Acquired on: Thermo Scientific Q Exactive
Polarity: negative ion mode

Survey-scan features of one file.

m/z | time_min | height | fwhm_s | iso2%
216.909 | 13.00 | 7.1e5 | 7 | -
112.986 | 13.00 | 7.1e5 | 72 | -
174.937 | 13.00 | 4.9e5 | 4 | -
97.959 | 13.00 | 4.8e5 | 7 | -
196.885 | 13.00 | 2.2e5 | 4 | -
160.062 | 13.00 | 8.7e5 | 10 | -
178.963 | 13.00 | 5.0e5 | 8 | -
132.965 | 13.00 | 4.0e5 | 7 | -
293.019 | 13.00 | 3.0e5 | 4 | -
405.048 | 13.00 | 2.5e5 | 7 | -
196.923 | 13.00 | 2.1e5 | 4 | -
200.945 | 13.00 | 1.9e5 | 8 | -
144.078 | 13.01 | 9.9e5 | 9 | -
88.988 | 13.01 | 9.1e5 | 19 | -
140.963 | 13.01 | 2.3e5 | 7 | -
209.009 | 13.01 | 1.9e5 | 7 | -
136.892 | 13.04 | 1.0e6 | 24 | -
189.041 | 13.04 | 9.7e5 | 30 | -
96.929 | 13.04 | 6.0e5 | 7 | -
535.037 | 13.04 | 4.1e5 | 8 | -
419.055 | 13.04 | 2.9e5 | 8 | -
145.005 | 13.04 | 2.5e5 | 11 | -
289.068 | 13.04 | 2.3e5 | 6 | -
265.011 | 13.04 | 1.9e5 | 8 | -
122.025 | 13.07 | 9.3e5 | 32 | -
129.019 | 13.07 | 8.6e5 | 10 | -
135.895 | 13.07 | 3.9e5 | 20 | -
133.062 | 13.07 | 3.7e5 | 9 | -
85.029 | 13.07 | 3.6e5 | 15 | -
353.078 | 13.07 | 3.5e5 | 9 | -
299.025 | 13.07 | 3.2e5 | 19 | -
145.119 | 13.07 | 3.0e5 | 12 | -
111.009 | 13.07 | 3.0e5 | 9 | -
176.019 | 13.07 | 2.1e5 | 9 | -
132.900 | 13.07 | 1.9e5 | 16 | -
390.056 | 13.07 | 1.8e5 | 8 | -
127.051 | 13.10 | 1.1e6 | 12 | -
227.065 | 13.10 | 5.9e5 | 12 | -
157.014 | 13.10 | 4.1e5 | 8 | -
167.044 | 13.10 | 3.1e5 | 12 | -
